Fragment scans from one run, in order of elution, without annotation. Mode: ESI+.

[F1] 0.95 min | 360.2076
105.0335 [639] 106.0359 [139] 123.0439 [48] 141.0305 [53]
162.0863 [48] 162.8618 [76] 163.0757 [1000] 164.0775 [184]
199.0930 [61] 199.1763 [111] 224.0887 [58] 233.1557 [53]
241.0731 [73] 253.0737 [58] 261.1493 [48] 301.1585 [51]
315.0907 [48] 326.0624 [51] 328.6995 [63] 340.1529 [61]
344.0881 [51] 358.1297 [56]

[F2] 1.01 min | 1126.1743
117.0577 [46] 118.0647 [76] 118.8349 [39] 132.0809 [71]
144.0813 [66] 146.0604 [171] 147.0623 [46] 149.0688 [42]
159.0924 [68] 160.0988 [41] 188.0702 [839] 189.0716 [103]
190.0760 [63] 205.0965 [1000] 206.1018 [254] 342.9125 [51]
720.2486 [41] 778.9106 [47] 789.9916 [118] 823.2526 [42]
922.0108 [438] 923.0046 [100]

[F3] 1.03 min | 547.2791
118.0675 [83] 130.0647 [49] 144.0799 [260] 146.0603 [437]
146.1939 [45] 159.0932 [79] 160.0952 [43] 170.0585 [45]
186.8611 [49] 187.0514 [51] 188.0705 [688] 189.0696 [132]
205.0968 [1000] 206.0985 [164] 207.1085 [45] 230.1265 [53]
337.1041 [164] 340.1530 [68] 399.1222 [45] 432.2442 [51]
470.9786 [47] 545.2125 [90]

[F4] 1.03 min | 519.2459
118.0630 [54] 129.0982 [31] 133.0843 [32] 143.0735 [39]
144.0809 [126] 146.0595 [327] 147.0622 [110] 149.0677 [32]
159.0919 [62] 160.0801 [32] 170.0601 [58] 188.0703 [494]
189.0741 [111] 205.0976 [1000] 206.0987 [102] 245.9351 [33]
337.1139 [43] 409.1269 [33] 480.4935 [32] 498.4998 [54]
507.9947 [35] 519.2421 [33]

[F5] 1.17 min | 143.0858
97.9669 [338] 104.0057 [294] 107.0870 [309] 114.0887 [294]
115.0549 [809] 116.0553 [338] 117.0545 [250] 117.0750 [294]
118.0642 [1000] 125.0904 [338] 125.9860 [309] 128.0409 [294]
128.0636 [324] 141.0566 [368] 141.1138 [294]

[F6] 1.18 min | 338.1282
118.0637 [459] 119.0495 [286] 128.0498 [337] 132.0809 [551]
142.0669 [245] 144.0818 [265] 146.0571 [184] 159.0954 [194]
173.8168 [225] 188.0686 [1000] 189.0746 [388] 195.1040 [194]
205.0964 [786] 206.0989 [520] 210.1072 [306] 244.1236 [194]
256.2595 [214] 267.0496 [255] 285.2754 [204] 312.1961 [235]
313.1454 [194] 323.0749 [367]

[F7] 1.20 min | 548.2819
118.0650 [112] 133.9781 [69] 144.0358 [69] 144.0813 [176]
145.9512 [69] 146.0595 [300] 147.0642 [75] 148.0582 [69]
170.0580 [69] 183.1237 [69] 188.0708 [911] 189.0744 [133]
205.0969 [1000] 206.0999 [280] 231.1260 [72] 337.1069 [302]
338.1056 [222] 365.1448 [112] 441.7375 [78] 453.1437 [72]
453.4655 [75] 545.7326 [75]

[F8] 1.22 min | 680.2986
117.0577 [61] 123.0396 [67] 138.0921 [58] 151.0735 [61]
170.8465 [79] 202.1035 [58] 205.1052 [94] 249.0444 [58]
301.2139 [85] 337.1039 [724] 338.1070 [197] 365.1352 [1000]
366.1436 [424] 367.0348 [73] 367.1428 [112] 369.1134 [58]
446.9474 [61] 467.8554 [82] 471.1254 [67] 497.0923 [67]
540.9127 [61] 637.3293 [67]

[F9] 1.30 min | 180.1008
97.9718 [620] 106.0339 [420] 108.0768 [440] 121.0625 [480]
122.0314 [420] 125.0967 [560] 132.1112 [460] 135.0434 [380]
140.9573 [440] 141.9575 [340] 143.1061 [700] 151.0733 [420]
155.0411 [380] 159.9693 [500] 165.0936 [500] 168.0871 [440]
169.1043 [380] 171.0873 [1000] 178.0973 [400] 178.1185 [440]

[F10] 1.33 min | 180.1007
95.9756 [267] 97.9676 [444] 104.0613 [300] 125.1003 [267]
127.0079 [233] 135.1151 [267] 137.0519 [233] 137.0752 [211]
139.9629 [256] 141.0258 [256] 141.9577 [489] 143.1056 [1000]
155.1129 [244] 157.0555 [244] 158.0663 [222] 159.9669 [211]
163.1335 [211] 168.0872 [311] 171.0837 [311] 172.0805 [267]
178.0655 [244]

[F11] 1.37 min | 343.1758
97.0401 [48] 105.0325 [419] 105.9070 [46] 106.0339 [70]
111.8611 [63] 137.0659 [55] 150.9854 [48] 152.8258 [63]
162.9329 [67] 163.0748 [1000] 164.0786 [87] 183.0987 [930]
184.1020 [89] 197.1311 [53] 229.1111 [48] 231.1622 [46]
245.0565 [48] 273.1373 [46] 283.0411 [51] 284.0187 [55]
305.0842 [51] 313.8249 [63]

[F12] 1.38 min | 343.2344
105.0328 [383] 106.0368 [41] 118.1508 [35] 119.0495 [35]
136.0720 [61] 139.0516 [38] 141.0659 [35] 145.0684 [35]
163.0754 [1000] 164.0782 [151] 165.0822 [36] 182.9702 [43]
183.0995 [1000] 184.1032 [120] 185.1031 [65] 213.1210 [69]
229.1164 [41] 266.1113 [36] 307.1923 [43] 324.0905 [38]
335.0091 [39] 338.8632 [35]

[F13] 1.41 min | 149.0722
105.0325 [985] 106.0319 [318] 113.9623 [197] 118.0450 [1000]
131.0552 [485] 132.0051 [349] 133.0269 [318] 138.0523 [364]
146.0424 [334]

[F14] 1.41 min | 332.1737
86.9051 [44] 102.0529 [48] 105.0339 [232] 149.0105 [40]
149.0592 [1000] 150.0625 [232] 159.9417 [46] 160.0976 [44]
183.0832 [56] 187.1030 [44] 202.0525 [40] 203.1053 [38]
204.1267 [38] 217.1222 [58] 221.0748 [42] 249.1698 [62]
251.0880 [46] 258.0610 [40] 271.0873 [44] 271.1888 [40]
285.0316 [50] 326.8671 [54]

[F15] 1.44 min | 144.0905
91.0544 [180] 97.9683 [110] 105.0717 [95] 107.0871 [430]
108.0893 [90] 116.0608 [85] 117.0608 [205] 119.0473 [125]
121.9546 [95] 125.0592 [120] 125.0959 [1000] 126.0997 [295]
127.0975 [95] 128.0610 [100] 128.1037 [115] 128.9671 [100]
142.0634 [80]

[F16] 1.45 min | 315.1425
105.0331 [332] 107.0395 [39] 110.0724 [41] 139.0751 [52]
148.0605 [52] 148.8915 [41] 149.0594 [1000] 150.0617 [144]
184.1555 [43] 186.0790 [43] 187.0866 [54] 199.1574 [45]
221.0984 [52] 231.1289 [43] 267.0495 [43] 267.1860 [41]
273.8936 [52] 277.0683 [41] 291.1128 [41] 291.9717 [52]
296.0014 [49] 313.1504 [78]

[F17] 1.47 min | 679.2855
110.0703 [48] 163.1233 [45] 216.2588 [45] 231.1531 [48]
240.0030 [59] 243.0144 [59] 281.1242 [52] 309.6857 [50]
337.1055 [442] 339.1086 [75] 352.8401 [57] 365.1350 [1000]
366.1398 [249] 404.0550 [54] 405.0668 [48] 463.0806 [48]
508.1962 [50] 509.1828 [48] 568.5972 [48] 636.4658 [66]
646.9120 [57] 677.0525 [75]

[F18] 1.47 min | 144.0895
105.0697 [232] 107.0856 [973] 115.0552 [384] 116.0668 [161]
117.0587 [312] 118.0709 [241] 125.0965 [1000] 125.9881 [178]
127.0729 [178] 129.0507 [170] 135.0481 [187] 140.8747 [187]
141.0612 [205]

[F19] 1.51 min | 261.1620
123.0439 [53] 130.0491 [197] 132.1017 [1000] 137.0984 [51]
143.1059 [56] 148.0863 [56] 153.0176 [51] 168.0819 [51]
169.1276 [58] 173.0992 [51] 198.1106 [600] 199.1123 [100]
213.0920 [88] 215.1377 [74] 219.0387 [53] 227.1619 [104]
240.0553 [62] 243.1322 [69] 244.1187 [479] 245.0891 [88]
245.1265 [65] 259.1225 [65]

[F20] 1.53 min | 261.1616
125.0547 [66] 130.0490 [171] 131.0554 [104] 132.1018 [1000]
133.1057 [72] 141.0926 [66] 142.0476 [69] 157.1053 [69]
168.1077 [72] 169.0474 [69] 181.0563 [69] 192.9989 [66]
198.1114 [454] 199.1118 [113] 201.1152 [66] 215.1444 [72]
217.0459 [75] 219.7817 [72] 225.8422 [66] 239.0735 [72]
243.1241 [101] 244.1157 [465]

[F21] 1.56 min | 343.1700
105.0328 [373] 106.0337 [54] 107.0416 [54] 123.0417 [63]
135.1243 [63] 147.1136 [60] 162.9557 [60] 163.0753 [1000]
164.0804 [171] 173.0468 [60] 181.0856 [108] 187.0648 [77]
189.0608 [68] 199.1406 [54] 217.0938 [63] 219.8849 [85]
223.0926 [83] 254.1153 [68] 267.0105 [57] 285.0080 [57]
317.1976 [66] 339.8228 [63]

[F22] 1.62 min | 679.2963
110.0682 [97] 125.0258 [38] 138.0616 [36] 181.0870 [38]
238.0816 [38] 241.0113 [40] 337.1052 [634] 338.1073 [152]
356.1381 [36] 365.1365 [1000] 366.1400 [143] 367.1414 [38]
447.3800 [36] 456.0898 [44] 501.5927 [40] 508.6623 [41]
551.0683 [38] 596.6815 [41] 601.6263 [43] 607.5322 [38]
671.5328 [36] 677.3414 [36]

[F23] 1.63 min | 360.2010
105.0336 [488] 106.0367 [101] 112.0378 [70] 123.0439 [68]
124.1115 [65] 129.1049 [57] 130.0464 [60] 130.0895 [70]
157.0754 [62] 163.0759 [1000] 164.0209 [62] 164.0807 [177]
195.0595 [60] 199.0641 [83] 199.1771 [65] 236.0580 [62]
267.0755 [60] 277.1146 [68] 282.0183 [70] 310.8729 [60]
315.1788 [60] 352.1232 [60]

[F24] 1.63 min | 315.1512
105.0339 [289] 106.0364 [130] 110.0703 [90] 110.1037 [47]
116.0744 [62] 117.0533 [72] 149.0590 [1000] 150.0629 [155]
150.9569 [47] 153.0791 [62] 162.0280 [47] 177.0904 [47]
182.0971 [50] 187.2389 [57] 189.0800 [55] 218.0548 [52]
239.1443 [52] 247.2369 [65] 272.0571 [50] 283.7741 [60]
292.0736 [77] 313.2121 [67]

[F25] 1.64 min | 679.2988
105.0351 [55] 146.0928 [50] 163.0713 [38] 211.1026 [48]
217.0723 [48] 226.0455 [57] 253.0072 [45] 335.2165 [45]
337.1034 [360] 338.1068 [162] 344.1064 [55] 357.1332 [45]
365.1354 [1000] 366.1403 [341] 367.1410 [48] 415.1168 [55]
422.2488 [45] 450.7889 [48] 487.1717 [55] 505.0499 [55]
528.1921 [53] 553.0820 [53]

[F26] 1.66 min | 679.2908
110.0682 [55] 168.0767 [68] 171.0282 [60] 203.9675 [58]
208.9931 [71] 257.0939 [68] 259.7661 [68] 286.9582 [76]
337.1065 [835] 338.1109 [139] 339.1159 [99] 357.0992 [84]
364.6687 [68] 365.1353 [1000] 366.1376 [259] 367.1355 [79]
390.1831 [71] 455.1984 [60] 469.0943 [71] 534.1677 [58]
557.9368 [60] 587.6141 [65]

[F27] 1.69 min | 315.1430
105.0323 [490] 110.0769 [68] 116.0747 [68] 120.0887 [74]
149.0601 [1000] 150.0621 [145] 158.1162 [54] 181.0762 [68]
186.9941 [60] 269.1852 [63] 272.0029 [54] 299.2772 [63]
313.1197 [68] 313.1862 [68]

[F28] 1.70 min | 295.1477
103.0549 [65] 120.0811 [948] 121.0874 [87] 123.0496 [67]
129.1038 [104] 130.0493 [97] 136.0767 [142] 149.0595 [114]
158.0937 [62] 165.0567 [67] 166.0864 [1000] 167.0908 [206]
182.0795 [261] 183.0812 [95] 186.0905 [124] 187.1165 [67]
232.1008 [149] 235.0849 [62] 249.1100 [65] 257.2438 [184]
278.1013 [246] 293.1136 [82]

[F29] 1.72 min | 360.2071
86.0970 [58] 105.0345 [122] 106.0359 [55] 121.0756 [61]
127.0482 [66] 132.0974 [64] 156.0758 [55] 163.0745 [1000]
164.0775 [136] 201.1405 [55] 241.1316 [64] 249.0751 [61]
257.1227 [58] 285.8242 [69] 300.9858 [61] 302.0838 [72]
303.1111 [66] 319.6740 [64] 325.1222 [64] 340.2334 [108]
343.1525 [319] 352.1717 [78]

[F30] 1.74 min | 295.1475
103.0537 [163] 104.0592 [193] 120.0808 [1000] 121.0809 [92]
121.8712 [96] 130.0517 [92] 136.0765 [130] 149.0584 [117]
160.0624 [100] 166.0861 [971] 167.0905 [163] 182.0789 [540]
186.0969 [151] 212.9760 [92] 232.0975 [180] 247.1121 [339]
249.1228 [142] 250.1092 [117] 255.2292 [96] 256.1354 [109]
257.2490 [230] 278.0996 [645]

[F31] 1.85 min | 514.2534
130.0510 [309] 148.0620 [430] 199.0659 [188] 217.0821 [291]
235.0927 [1000] 237.1039 [188] 249.0966 [230] 267.1048 [194]
326.1471 [218] 391.1855 [291] 409.1696 [267] 440.4177 [194]
440.6917 [249] 445.3679 [206] 475.2340 [273] 490.2333 [218]
496.7072 [242] 497.6994 [182] 505.2100 [909] 505.7161 [515]
506.2122 [461] 508.2505 [194]

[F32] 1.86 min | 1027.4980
110.0710 [1000] 161.0904 [303] 167.0959 [246] 169.0966 [229]
211.1177 [393] 222.0964 [213] 249.0976 [320] 267.1039 [320]
280.1269 [295] 298.1393 [213] 438.0549 [221] 470.2149 [279]
473.2379 [221] 492.2123 [238] 508.2485 [459] 518.2365 [238]
519.2400 [246] 536.2449 [410] 537.2580 [262] 645.3098 [213]
773.8299 [246] 940.4042 [221]

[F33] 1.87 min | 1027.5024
110.0718 [1000] 131.0802 [260] 239.1159 [448] 249.0951 [500]
267.1035 [406] 269.1169 [292] 283.1615 [271] 303.1458 [271]
326.1429 [313] 377.1621 [448] 464.2176 [333] 508.2507 [844]
509.2480 [333] 510.2602 [271] 518.2460 [375] 536.2491 [406]
537.2451 [271] 631.2496 [292] 666.2894 [292] 682.2933 [438]
870.2350 [271] 908.1436 [260]

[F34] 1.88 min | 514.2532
110.0712 [320] 138.0901 [245] 148.0593 [740] 183.1128 [440]
195.0929 [205] 199.0724 [245] 217.0771 [175] 235.0920 [1000]
236.0903 [275] 326.1416 [205] 365.1286 [180] 399.1842 [180]
410.1691 [180] 419.1617 [245] 427.2031 [205] 431.6738 [270]
496.2129 [195] 496.7101 [300] 505.2114 [605] 505.7100 [875]
506.2072 [575] 512.2416 [255]

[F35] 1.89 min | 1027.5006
110.0724 [679] 149.0639 [255] 183.1102 [236] 194.0972 [245]
211.1147 [245] 249.0976 [330] 267.1109 [387] 280.1227 [359]
363.1638 [264] 381.1756 [415] 439.2002 [245] 472.2263 [255]
490.2370 [566] 508.2491 [1000] 517.2051 [255] 518.2311 [462]
552.6847 [245] 561.2532 [255] 665.2921 [283] 801.4627 [245]
924.4061 [245] 994.7460 [245]

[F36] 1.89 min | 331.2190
105.0329 [176] 110.0720 [64] 128.8656 [64] 130.0979 [77]
132.1076 [67] 149.0596 [1000] 150.0637 [123] 161.0501 [64]
178.0894 [69] 185.0904 [64] 198.0115 [64] 199.0593 [69]
227.1739 [152] 227.2039 [67] 229.1562 [112] 266.0692 [77]
270.6979 [75] 315.1218 [264] 321.1799 [69] 322.8247 [72]
328.8293 [120] 329.2129 [77]

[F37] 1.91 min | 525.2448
110.0672 [514] 136.0505 [330] 195.0873 [427] 214.1266 [282]
226.1606 [282] 233.1526 [291] 243.0964 [272] 298.1468 [272]
337.1028 [466] 420.7508 [282] 422.1263 [543] 425.6633 [301]
505.2354 [446] 505.7090 [359] 508.2616 [427] 514.2150 [1000]
514.7248 [912] 515.2173 [612] 518.2003 [282] 520.2074 [291]
521.4507 [311] 523.2753 [573]

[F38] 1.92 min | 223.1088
97.9727 [830] 99.0443 [464] 105.0317 [1000] 107.0869 [585]
117.0619 [512] 125.0547 [537] 130.9687 [634] 144.0823 [585]
147.1199 [537] 149.0882 [488] 160.9904 [634] 161.9699 [634]
163.0573 [537] 174.0895 [561] 182.1482 [561] 182.9837 [708]
183.1451 [512] 197.0781 [537] 205.0880 [732] 207.0575 [537]
207.0975 [561] 209.0955 [903]

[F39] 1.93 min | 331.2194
105.0331 [327] 106.0524 [54] 108.9696 [54] 134.0724 [74]
144.0777 [54] 149.0594 [1000] 150.0644 [131] 155.0856 [54]
169.1949 [57] 259.0841 [57] 263.1453 [64] 267.0333 [62]
271.1495 [57] 276.1458 [57] 278.1606 [116] 284.1259 [57]
287.1807 [57] 313.2017 [57] 315.1478 [59] 321.1799 [84]
324.1622 [72] 324.1909 [57]

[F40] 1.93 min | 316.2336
97.0754 [74] 105.0342 [293] 106.0388 [66] 119.0508 [74]
149.0602 [1000] 150.0634 [362] 156.0752 [91] 164.1203 [66]
165.9953 [77] 185.0937 [117] 188.0697 [66] 203.1389 [122]
205.1165 [80] 211.0882 [66] 212.0137 [74] 216.1259 [111]
220.1386 [68] 226.0724 [83] 227.1680 [77] 264.0783 [77]
285.1726 [71] 305.1397 [68]

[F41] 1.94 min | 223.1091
97.0656 [656] 97.9688 [656] 97.9904 [906] 109.1024 [781]
118.9042 [968] 119.0994 [688] 122.0556 [688] 139.1149 [688]
144.0977 [781] 150.1046 [656] 153.0618 [656] 159.9718 [750]
163.0623 [656] 163.1131 [750] 165.0922 [812] 176.9872 [719]
197.1277 [1000] 198.1290 [812] 200.1295 [688] 200.9771 [781]
208.9788 [844] 214.1265 [937]

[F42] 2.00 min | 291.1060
115.0520 [26] 119.0482 [39] 123.0441 [551] 124.0479 [63]
139.0390 [1000] 140.0412 [96] 147.0442 [177] 151.0378 [59]
153.0540 [20] 161.0586 [29] 163.0340 [43] 165.0542 [219]
169.0504 [48] 181.0484 [37] 189.0533 [38] 207.0654 [135]
249.0755 [28] 250.0807 [20] 255.0625 [22] 273.0762 [30]

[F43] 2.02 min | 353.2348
120.0822 [967] 144.8194 [417] 155.0831 [417] 171.1104 [400]
172.1160 [417] 173.1200 [417] 225.1713 [1000] 251.0720 [517]
251.1067 [517] 265.1153 [484] 279.1438 [450] 298.1053 [467]
305.1602 [567] 308.1791 [467] 315.1715 [784] 327.2128 [617]
333.9142 [467] 344.1984 [750] 344.9624 [450] 345.9417 [484]
351.1312 [717] 351.2046 [450]

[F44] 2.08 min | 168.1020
98.9731 [46] 103.0433 [50] 107.0891 [52] 109.0297 [82]
109.0637 [46] 111.0083 [82] 111.9768 [48] 112.0506 [48]
112.9193 [48] 115.0527 [46] 117.0909 [116] 121.0540 [72]
124.1226 [58] 125.0600 [118] 126.0630 [66] 131.1062 [214]
139.0740 [124] 141.0558 [152] 149.1173 [1000] 150.1228 [146]
151.0755 [130] 161.0778 [54]

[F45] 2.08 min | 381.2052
109.0671 [75] 147.0335 [81] 171.1011 [139] 171.1481 [126]
172.1065 [120] 187.0712 [75] 199.1480 [126] 209.0909 [75]
215.0294 [78] 223.0886 [72] 224.0351 [81] 233.0693 [1000]
249.0975 [84] 251.0802 [169] 254.0742 [75] 254.1629 [78]
263.0581 [75] 333.1447 [84] 335.1707 [169] 341.9521 [81]
374.9736 [87] 381.1999 [139]

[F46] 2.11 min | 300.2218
94.0432 [77] 107.0704 [93] 122.0359 [183] 133.0848 [247]
134.0356 [77] 137.0592 [1000] 137.1078 [72] 152.0612 [98]
157.1353 [101] 167.1476 [74] 169.0656 [112] 177.1119 [104]
187.1193 [88] 201.1174 [72] 220.0826 [82] 221.1310 [77]
239.1495 [138] 257.2478 [117] 264.1364 [85] 273.1118 [98]
283.1747 [638] 284.1780 [231]

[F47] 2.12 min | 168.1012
96.9912 [37] 106.0421 [47] 106.0728 [43] 109.0235 [41]
109.0663 [43] 112.0430 [45] 114.1375 [49] 115.0058 [47]
117.0909 [169] 119.9472 [43] 121.0516 [49] 125.9834 [39]
131.1068 [67] 133.0155 [43] 141.0518 [37] 145.0445 [43]
149.1167 [1000] 150.1194 [75] 150.9708 [45] 151.0416 [41]
152.0378 [39] 166.0901 [43]

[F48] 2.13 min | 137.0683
91.0556 [241] 94.0341 [676] 95.0603 [231] 95.9658 [194]
103.0415 [194] 107.0457 [213] 107.0869 [176] 112.0452 [703]
121.0494 [222] 122.0363 [1000] 122.0666 [176] 133.0232 [296]
135.0851 [241]

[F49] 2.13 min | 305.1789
94.0411 [50] 95.0487 [28] 121.0975 [29] 122.0357 [203]
128.8362 [29] 137.0597 [1000] 138.0623 [154] 139.0641 [41]
149.0639 [29] 152.0641 [38] 160.1332 [47] 165.0667 [45]
181.0677 [46] 196.1357 [29] 209.0968 [28] 222.0634 [29]
241.0857 [46] 253.0821 [28] 254.0933 [34] 256.1672 [27]
257.8853 [28] 273.1152 [58]

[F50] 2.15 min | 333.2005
102.0549 [90] 105.0346 [61] 120.0822 [185] 129.1013 [198]
137.0590 [203] 149.0596 [1000] 150.0626 [140] 166.0840 [92]
167.0708 [201] 171.1022 [67] 201.1219 [131] 215.1402 [131]
216.1448 [49] 231.1099 [77] 240.1371 [151] 274.1207 [50]
275.1233 [54] 315.1212 [166] 317.1375 [58] 327.9897 [58]
328.8545 [54] 331.1841 [61]

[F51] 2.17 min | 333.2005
105.0325 [120] 129.1028 [87] 137.0576 [106] 146.0631 [77]
149.0600 [1000] 150.0659 [97] 151.0611 [58] 156.0777 [58]
167.0695 [68] 173.1273 [219] 179.1124 [62] 188.0709 [205]
194.0666 [62] 201.1222 [172] 202.1267 [87] 203.1279 [58]
205.0979 [87] 215.1392 [72] 225.1041 [81] 303.1308 [60]
314.1947 [60] 331.2042 [75]

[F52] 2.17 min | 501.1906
185.0826 [803] 185.1066 [451] 202.0779 [366] 219.0955 [380]
220.0855 [366] 245.1903 [380] 261.0979 [394] 282.1319 [493]
327.1727 [380] 328.8616 [380] 333.6784 [380] 336.1856 [423]
369.3962 [507] 432.1241 [394] 460.8967 [380] 476.2315 [394]
494.2543 [380] 498.1535 [789] 498.2230 [380] 498.3517 [380]
498.6563 [1000] 499.1545 [394]

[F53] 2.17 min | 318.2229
110.0736 [109] 132.1033 [92] 149.0576 [129] 150.0629 [159]
159.1130 [114] 170.0609 [107] 171.0996 [1000] 182.0582 [92]
185.0803 [131] 187.1089 [191] 195.1567 [74] 197.0805 [102]
201.1257 [131] 251.0904 [104] 253.0864 [97] 263.0955 [161]
281.1034 [236] 297.8481 [72] 299.1112 [114] 309.9586 [77]
310.1582 [72] 316.2144 [243]

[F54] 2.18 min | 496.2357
125.0595 [151] 139.0383 [121] 153.0550 [185] 154.0603 [196]
155.0312 [98] 155.0615 [74] 170.0547 [81] 185.0805 [1000]
186.0832 [85] 194.0595 [81] 251.0936 [104] 263.0924 [74]
281.0996 [213] 299.1169 [125] 311.1058 [113] 317.1243 [79]
347.1350 [206] 378.1994 [66] 481.0513 [66] 488.2168 [62]
490.2487 [66] 490.7066 [77]

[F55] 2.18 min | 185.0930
97.9684 [94] 110.0359 [184] 111.0444 [80] 120.0343 [37]
122.9226 [37] 123.0440 [38] 125.0607 [266] 126.0618 [51]
139.0411 [135] 141.0918 [54] 141.9592 [50] 147.0678 [39]
149.0565 [48] 149.0954 [54] 151.0719 [41] 153.0548 [1000]
154.0611 [434] 155.0694 [88] 164.9824 [37] 165.0864 [64]
167.1064 [56] 170.0579 [61]

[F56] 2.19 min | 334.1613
105.0342 [668] 118.0619 [368] 119.0625 [138] 120.0800 [130]
123.0448 [300] 130.0502 [170] 137.0593 [717] 138.0602 [194]
141.0683 [162] 143.0725 [178] 146.0626 [146] 149.0595 [1000]
163.0730 [219] 167.0706 [761] 168.0696 [158] 183.0832 [130]
188.0698 [631] 201.1179 [162] 205.0954 [494] 303.1256 [324]
312.8322 [130] 315.1198 [150]

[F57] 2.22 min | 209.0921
105.0339 [402] 107.0869 [272] 113.9661 [304] 115.0783 [293]
124.0517 [228] 127.0751 [228] 130.0850 [250] 132.0609 [272]
133.1049 [293] 138.9649 [261] 139.0516 [250] 141.9695 [239]
144.0453 [272] 149.0602 [1000] 149.0930 [228] 161.0601 [315]
163.1136 [315] 166.0619 [239] 179.1177 [293] 192.1059 [239]
194.0595 [283] 207.1319 [239]

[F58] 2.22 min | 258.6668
101.0590 [411] 109.1003 [464] 116.0723 [464] 120.0799 [1000]
121.0888 [429] 143.0804 [429] 150.0584 [464] 157.1053 [714]
159.0001 [500] 163.0725 [411] 185.1006 [803] 186.9779 [429]
187.1465 [429] 193.1405 [446] 214.0509 [429] 215.1140 [518]
216.2032 [429] 240.8076 [643] 242.1384 [643] 242.7771 [500]
244.1732 [446] 257.1053 [500]

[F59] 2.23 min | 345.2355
105.0334 [293] 110.0323 [180] 111.0424 [64] 125.0592 [135]
139.0368 [185] 153.0537 [220] 154.0611 [207] 163.0753 [469]
181.0880 [93] 185.0808 [1000] 186.0845 [95] 186.1251 [68]
187.1100 [226] 197.0937 [87] 214.1202 [309] 215.0663 [73]
215.1044 [77] 229.1150 [91] 246.1452 [326] 282.1820 [133]
300.1920 [133] 327.2030 [71]

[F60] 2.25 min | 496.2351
98.9783 [67] 115.0383 [108] 125.0585 [98] 133.0516 [88]
153.0539 [213] 154.0620 [148] 170.0565 [71] 178.0618 [62]
182.0589 [76] 185.0809 [1000] 186.0833 [109] 194.0549 [95]
197.0787 [154] 209.0810 [266] 227.0915 [221] 281.0985 [301]
293.1034 [63] 299.1140 [83] 311.1141 [136] 317.1216 [188]
318.1215 [63] 347.1293 [136]

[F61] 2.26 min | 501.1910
110.0703 [549] 124.0451 [338] 127.0864 [352] 136.0728 [352]
141.0990 [366] 185.0823 [451] 187.1384 [352] 209.0776 [493]
224.9021 [338] 231.0625 [352] 240.1017 [338] 257.1006 [1000]
258.0962 [380] 265.1004 [338] 376.2454 [437] 422.1877 [380]
433.2575 [352] 475.7675 [394] 493.1809 [394] 498.1432 [549]
499.0401 [352] 499.1398 [352]

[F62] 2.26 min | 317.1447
105.0334 [387] 127.0819 [61] 136.0145 [64] 149.0601 [1000]
150.0624 [123] 151.0416 [64] 165.0897 [66] 167.0744 [66]
181.0886 [61] 183.0322 [78] 185.0856 [61] 192.0444 [64]
194.0583 [130] 197.0749 [87] 201.1238 [76] 205.1209 [90]
208.0688 [97] 209.0817 [250] 227.0898 [193] 263.0918 [241]
281.0986 [118] 307.1681 [76]

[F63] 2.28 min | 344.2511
105.0335 [105] 106.0360 [83] 133.0854 [504] 134.0878 [78]
163.0753 [304] 164.0780 [39] 177.1126 [417] 187.1058 [51]
195.1199 [44] 201.1217 [39] 215.1045 [96] 221.1383 [143]
239.1466 [79] 247.1297 [85] 264.1728 [47] 265.1655 [35]
283.1732 [97] 310.1708 [48] 327.2009 [1000] 327.2879 [35]
328.2032 [180] 330.2068 [45]

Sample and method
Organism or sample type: Homo sapiens
MS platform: maXis
Preparation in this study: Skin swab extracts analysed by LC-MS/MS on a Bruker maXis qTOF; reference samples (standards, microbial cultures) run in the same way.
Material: skin swab
Data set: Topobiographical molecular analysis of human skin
